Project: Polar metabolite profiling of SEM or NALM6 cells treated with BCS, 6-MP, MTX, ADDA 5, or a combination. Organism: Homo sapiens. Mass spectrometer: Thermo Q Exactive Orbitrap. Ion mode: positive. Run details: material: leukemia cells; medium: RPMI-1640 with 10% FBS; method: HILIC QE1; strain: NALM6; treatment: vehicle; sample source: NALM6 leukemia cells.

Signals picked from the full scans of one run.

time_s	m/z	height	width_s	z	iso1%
104	314.341	9.8e4	23	-	-
104	213.098	8.7e4	11	-	-
104	415.389	6.3e4	11	-	-
106	535.175	1.1e5	18	-	-
106	175.148	9.7e4	39	-	-
106	142.049	9.6e4	21	-	-
106	398.178	7.9e4	23	-	-
108	339.289	5.6e5	11	-	-
109	887.563	9.0e5	14	1	56
109	663.453	7.4e5	14	1	48
109	577.518	7.4e5	11	1	39
109	882.602	7.1e5	11	1	35
109	840.572	6.5e5	13	1	55
109	749.529	6.0e5	13	-	-
109	943.418	5.7e5	10	1	80
109	876.557	4.6e5	8	1	62
109	930.425	4.1e5	5	1	77
109	625.517	4.1e5	11	-	-
109	909.544	4.0e5	10	1	48
109	786.524	3.3e5	11	-	-
109	959.393	3.2e5	6	-	-
109	810.524	3.0e5	8	-	-
109	630.552	2.6e5	6	-	-
109	886.550	2.1e5	10	-	-
109	606.553	1.9e5	5	-	-
109	853.560	1.8e5	8	-	-
109	860.536	1.6e5	8	-	-
109	100.508	1.1e5	6	-	-
112	654.331	9.5e5	10	1	45
112	918.370	9.1e5	11	1	54
112	794.566	6.0e5	22	1	70
112	695.357	5.8e5	10	-	-
112	885.366	5.6e5	11	-	-
112	878.568	5.1e5	8	-	-
112	760.510	4.1e5	11	-	-
112	901.343	3.8e5	8	-	-
112	637.304	3.7e5	6	-	-
112	468.974	3.7e5	11	-	-
112	629.548	3.6e5	11	-	-
112	776.550	3.2e5	10	-	-
112	603.533	3.1e5	16	-	-
112	691.313	3.0e5	8	-	-
112	520.508	2.7e5	22	-	-
112	658.291	2.4e5	8	-	-
112	286.097	1.6e5	23	-	-
114	740.521	9.4e5	11	1	55
114	796.582	8.7e5	11	1	62
114	84.620	8.5e5	19	-	-
114	748.524	8.4e5	10	-	-
114	466.174	7.5e5	8	-	-
114	87.398	7.4e5	10	-	-
114	774.634	7.3e5	21	1	56
114	81.393	7.0e5	16	-	-
114	680.479	6.8e5	13	1	48
114	538.519	6.8e5	11	1	40
114	820.619	6.6e5	18	1	58
114	84.285	6.5e5	19	-	-
114	818.602	6.5e5	10	-	-
114	84.619	6.3e5	10	-	-
114	720.551	6.2e5	11	1	62
114	742.573	6.1e5	16	1	44
114	692.557	6.1e5	18	1	34
114	672.270	6.0e5	10	-	-
114	792.553	6.0e5	18	1	54
114	822.634	5.9e5	10	-	-
114	907.606	5.6e5	10	-	-
114	742.535	5.3e5	19	-	-
114	804.552	5.2e5	21	-	-
114	86.951	4.7e5	11	-	-
114	90.066	4.6e5	16	-	-
114	84.283	4.6e5	16	-	-
114	89.842	4.5e5	10	-	-
114	798.597	4.5e5	19	1	77
114	802.593	4.4e5	24	-	-
114	81.506	4.4e5	18	-	-
114	676.301	4.4e5	10	-	-
114	862.625	4.3e5	22	-	-
114	502.040	4.3e5	13	-	-
114	87.511	4.2e5	21	-	-
114	814.685	3.8e5	29	-	-
114	716.522	3.7e5	11	-	-
114	778.572	3.6e5	26	1	49
114	755.539	3.6e5	25	-	-
114	86.950	3.5e5	16	-	-
114	449.147	3.5e5	8	-	-
114	732.339	3.4e5	8	-	-
114	700.571	3.4e5	16	-	-
114	705.526	3.3e5	26	-	-
114	87.509	3.3e5	19	-	-
114	81.504	3.2e5	14	-	-
114	690.540	3.2e5	14	-	-
114	780.587	3.1e5	16	1	50
114	87.623	3.1e5	8	-	-
114	646.255	3.1e5	8	-	-
114	844.652	3.1e5	8	-	-
114	89.840	3.1e5	16	-	-
114	889.573	3.0e5	11	-	-
114	801.617	2.9e5	14	-	-
114	84.396	2.8e5	14	-	-
114	819.640	2.7e5	14	-	-
114	90.064	2.6e5	14	-	-
114	824.577	2.6e5	10	-	-
114	89.953	2.3e5	8	-	-
114	828.550	2.3e5	13	-	-
114	90.177	2.3e5	13	-	-
114	536.503	2.2e5	10	-	-
114	84.395	2.0e5	8	-	-
114	688.264	2.0e5	8	-	-
114	87.174	1.9e5	6	-	-
114	87.061	1.9e5	8	-	-
114	239.138	1.5e5	40	-	-
114	200.164	1.3e5	24	-	-
116	72.068	5.7e5	8	-	-
116	453.368	4.8e5	11	-	-
116	342.190	3.8e5	10	-	-
116	466.091	2.7e5	6	-	-
116	150.026	1.4e5	14	-	-
117	392.253	6.8e5	13	-	-
117	255.122	5.0e5	8	-	-
117	237.111	4.8e5	13	-	-
117	209.117	4.4e5	13	-	-
117	299.161	3.7e5	6	-	-
117	450.306	3.4e5	10	-	-
117	465.343	3.2e5	11	-	-
117	811.666	3.1e5	18	-	-
117	354.336	2.6e5	19	-	-
117	120.102	2.6e5	11	-	-
117	306.125	2.2e5	10	-	-
117	312.101	1.7e5	10	-	-
117	86.060	1.5e5	14	-	-
119	122.071	7.8e5	8	-	-
119	76.039	7.3e5	13	-	-
119	85.076	6.2e5	16	-	-
119	312.325	5.4e5	16	-	-
119	124.094	5.2e5	14	-	-
119	356.242	5.1e5	13	-	-
119	221.117	3.8e5	10	-	-
119	295.190	3.5e5	13	-	-
119	293.174	3.4e5	8	-	-
119	408.007	2.9e5	8	-	-
119	142.097	2.4e5	16	-	-
119	112.087	2.2e5	13	-	-
119	676.453	1.7e5	11	-	-
119	126.102	1.6e5	26	-	-
120	124.051	5.6e5	8	-	-
120	124.095	5.5e5	16	-	-
120	115.050	4.0e5	21	-	-
120	101.034	3.5e5	22	-	-
120	74.060	3.1e5	50	-	-
120	267.195	2.2e5	10	-	-
120	278.094	2.1e5	8	-	-
120	131.085	2.1e5	34	-	-
122	329.004	9.3e5	11	-	-
122	704.523	8.5e5	19	-	-
122	332.069	8.3e5	10	-	-
122	675.542	7.4e5	14	1	30
122	754.535	6.0e5	22	-	-
122	650.437	5.0e5	16	-	-
122	294.227	4.9e5	10	-	-
122	272.221	4.8e5	8	-	-
122	532.084	4.7e5	11	-	-
122	386.020	4.5e5	10	-	-
122	352.320	4.5e5	24	-	-
122	429.085	4.4e5	13	-	-
122	689.558	4.4e5	18	-	-
122	387.192	4.3e5	10	-	-
122	800.614	4.0e5	24	-	-
122	269.210	3.9e5	10	-	-
122	343.187	3.8e5	6	-	-
122	473.082	3.6e5	11	-	-
122	254.211	3.6e5	10	-	-
122	550.350	3.5e5	11	-	-
122	115.075	3.5e5	21	-	-
122	482.324	3.5e5	13	-	-
122	78.174	3.4e5	16	-	-
122	378.987	3.4e5	8	-	-
122	241.179	3.2e5	6	-	-
122	336.325	3.1e5	24	-	-
122	526.293	3.1e5	11	-	-
122	102.091	3.1e5	29	-	-
122	251.200	3.1e5	14	-	-
122	401.341	3.1e5	11	-	-
122	343.153	3.0e5	8	-	-
122	480.308	2.9e5	6	-	-
122	313.320	2.9e5	11	-	-
122	731.604	2.9e5	16	-	-
122	258.206	2.8e5	11	-	-
122	524.333	2.8e5	10	-	-
122	240.195	2.8e5	8	-	-
122	680.521	2.8e5	18	-	-
122	255.195	2.7e5	10	-	-
122	87.623	2.7e5	10	-	-
122	325.227	2.6e5	10	-	-
122	376.096	2.6e5	6	-	-
122	223.169	2.5e5	6	-	-
122	572.334	2.3e5	8	-	-
122	528.308	2.3e5	8	-	-
122	253.179	2.2e5	10	-	-
123	393.158	7.5e5	10	-	-
123	264.159	7.2e5	11	-	-
123	360.180	7.2e5	10	-	-
123	420.331	6.7e5	55	-	-
123	813.680	6.1e5	21	-	-
123	546.355	6.1e5	11	-	-
123	293.195	6.0e5	8	-	-
123	512.123	5.7e5	11	-	-
123	369.351	5.5e5	30	-	-
123	147.080	5.2e5	13	-	-
123	530.287	5.2e5	13	-	-
123	356.013	5.0e5	8	-	-
123	485.357	4.8e5	10	-	-
123	384.295	4.6e5	8	-	-
123	568.339	4.3e5	10	-	-
123	195.138	4.2e5	11	-	-
123	277.200	4.1e5	10	-	-
123	732.584	3.8e5	19	-	-
123	105.033	3.4e5	13	-	-
123	368.263	3.2e5	6	-	-
123	370.279	3.2e5	6	-	-
123	356.167	3.1e5	13	-	-
123	570.355	3.0e5	10	-	-
123	237.184	3.0e5	10	-	-
123	352.132	2.3e5	14	-	-
123	300.216	2.0e5	11	-	-
125	118.065	7.0e5	14	-	-
125	250.062	6.5e5	10	-	-
125	114.037	4.4e5	13	-	-
125	288.252	3.1e5	11	-	-
125	510.355	2.5e5	10	-	-
127	494.323	8.5e5	11	1	43
127	309.126	8.5e5	8	-	-
127	266.172	8.2e5	8	-	-
127	450.096	7.2e5	10	-	-
127	209.153	6.9e5	11	-	-
127	312.114	6.5e5	16	-	-
127	214.180	6.4e5	14	-	-
127	269.138	5.7e5	10	-	-
127	163.148	5.3e5	10	-	-
127	208.169	5.1e5	11	-	-
127	318.054	5.1e5	11	-	-
127	193.158	4.3e5	13	-	-
127	482.360	3.9e5	10	-	-
127	435.042	3.9e5	10	-	-
127	425.106	3.7e5	11	-	-
127	225.196	3.5e5	8	-	-
127	181.158	3.5e5	11	-	-
127	181.122	3.5e5	11	-	-
127	167.106	3.4e5	6	-	-
127	227.164	3.3e5	13	-	-
127	211.169	3.2e5	14	-	-
127	326.253	3.1e5	6	-	-
127	508.375	3.0e5	10	-	-
127	276.195	2.6e5	14	-	-
127	235.154	2.6e5	6	-	-
127	121.101	2.5e5	18	-	-
127	223.132	2.4e5	8	-	-
127	225.148	2.2e5	10	-	-
127	374.362	1.9e5	14	-	-
127	179.106	1.9e5	10	-	-
127	234.148	1.8e5	14	-	-
127	197.153	1.8e5	10	-	-
128	242.174	7.0e5	11	-	-
128	236.047	6.8e5	8	-	-
128	536.096	6.7e5	8	-	-
128	520.334	5.9e5	10	-	-
128	311.113	4.2e5	11	-	-
128	310.110	3.9e5	37	-	-
128	514.138	3.8e5	11	-	-
128	517.120	3.8e5	10	-	-
128	564.358	3.8e5	6	-	-
128	400.244	3.5e5	8	-	-
128	427.095	3.4e5	8	-	-
128	559.058	3.4e5	10	-	-
128	260.185	3.3e5	13	-	-
128	166.159	2.9e5	6	-	-
128	394.106	2.4e5	6	-	-
128	305.076	2.2e5	8	-	-
128	112.075	2.1e5	43	-	-
128	75.100	1.9e5	18	-	-
130	476.306	8.5e5	8	-	-
130	368.036	7.8e5	8	-	-
130	515.068	7.2e5	8	-	-
130	403.070	4.2e5	8	-	-
130	217.107	4.1e5	6	-	-
130	172.133	2.4e5	42	-	-
131	237.169	9.1e5	6	-	-
131	432.280	8.5e5	8	-	-
131	445.051	8.1e5	10	-	-
131	216.195	6.5e5	10	-	-
131	343.295	4.9e5	8	-	-
131	216.159	3.5e5	11	-	-
131	209.092	2.9e5	56	-	-
131	240.159	2.9e5	6	-	-
131	259.118	2.7e5	13	-	-
131	164.107	2.3e5	8	-	-
131	119.081	1.6e5	10	-	-
133	365.008	5.6e5	5	-	-
133	358.064	5.3e5	5	-	-
133	224.028	5.2e5	5	-	-
133	307.092	5.2e5	5	-	-
133	252.097	5.1e5	8	-	-
133	364.059	4.9e5	11	-	-
133	506.086	4.9e5	10	-	-
133	269.076	4.8e5	5	-	-
133	258.169	4.6e5	16	-	-
133	329.124	3.9e5	13	-	-
133	367.005	3.9e5	5	-	-
133	302.196	3.8e5	14	-	-
133	433.134	3.3e5	10	-	-
133	315.145	3.2e5	8	-	-
133	180.101	2.9e5	13	-	-
133	346.157	2.9e5	6	-	-
133	239.139	2.5e5	27	-	-
133	361.150	2.1e5	19	-	-
133	128.070	2.0e5	16	-	-
133	226.083	1.6e5	10	-	-
135	331.139	8.5e5	21	-	-
135	421.135	8.4e5	16	-	-
135	586.124	7.9e5	5	-	-
135	522.081	7.2e5	10	-	-
135	818.637	5.2e5	37	-	-
135	552.091	4.6e5	8	-	-
135	437.076	4.4e5	13	-	-
135	308.087	4.3e5	5	-	-
135	363.079	3.9e5	21	-	-
135	379.124	3.1e5	16	-	-
135	313.129	3.0e5	8	-	-
135	376.005	3.0e5	8	-	-
135	156.138	2.6e5	18	-	-
135	231.123	2.6e5	19	-	-
135	476.075	2.6e5	11	-	-
135	380.108	2.5e5	6	-	-
136	261.134	8.8e5	13	-	-
136	253.118	1.9e5	19	-	-
138	124.050	7.1e5	16	-	-
138	163.097	3.3e5	10	-	-
138	135.101	1.6e5	14	-	-
139	255.061	9.5e5	13	-	-
139	239.053	9.5e5	18	-	-
139	298.103	9.3e5	13	-	-
139	311.048	9.2e5	14	-	-
139	296.087	7.8e5	11	-	-
139	256.175	5.7e5	14	-	-
139	282.108	5.1e5	21	-	-
139	147.055	4.9e5	22	-	-
139	314.098	4.9e5	13	-	-
139	150.078	4.7e5	22	-	-
139	295.053	4.3e5	8	-	-
139	196.119	4.2e5	14	-	-
139	239.082	4.1e5	8	-	-
139	262.082	2.6e5	8	-	-
139	126.066	2.5e5	14	-	-
139	202.108	2.3e5	16	-	-
139	197.103	1.7e5	10	-	-
141	283.029	9.2e5	19	-	-
141	240.063	7.6e5	16	-	-
141	211.045	6.8e5	19	-	-
141	261.087	5.5e5	22	-	-
141	288.289	3.8e5	32	-	-
141	261.048	3.6e5	10	-	-
141	117.066	2.8e5	45	-	-
141	485.110	2.6e5	11	-	-
141	120.044	2.1e5	66	-	-
141	267.083	1.8e5	10	-	-
141	414.005	1.8e5	14	-	-
141	152.034	1.7e5	14	-	-
143	309.107	6.0e5	19	-	-
143	232.108	5.5e5	26	-	-
143	164.082	2.9e5	50	-	-
144	404.075	8.8e5	18	-	-
144	478.091	7.3e5	24	-	-
144	404.030	6.9e5	18	-	-
144	220.071	6.7e5	26	-	-
144	296.123	6.1e5	22	-	-
144	174.149	5.3e5	14	-	-
144	274.274	3.7e5	21	-	-
144	315.010	3.6e5	14	-	-
144	239.049	3.6e5	16	-	-
144	330.336	3.4e5	21	-	-
144	260.102	3.1e5	11	-	-
144	247.119	2.9e5	34	-	-
144	409.031	2.8e5	11	-	-
144	369.038	2.6e5	10	-	-
144	158.096	2.6e5	34	-	-
144	355.172	2.5e5	10	-	-
144	417.140	2.4e5	19	-	-
144	299.003	2.2e5	11	-	-
144	359.371	2.2e5	21	-	-
144	308.069	2.2e5	16	-	-
144	84.284	1.9e5	19	-	-
147	264.097	6.1e5	19	-	-
147	196.096	5.6e5	13	-	-
147	220.108	4.7e5	19	-	-
147	300.289	3.9e5	19	-	-
147	395.054	3.7e5	18	-	-
147	282.279	3.4e5	13	-	-
147	242.085	3.2e5	19	-	-
147	364.113	2.6e5	14	-	-
147	681.483	2.1e5	8	-	-
147	163.050	1.9e5	14	-	-
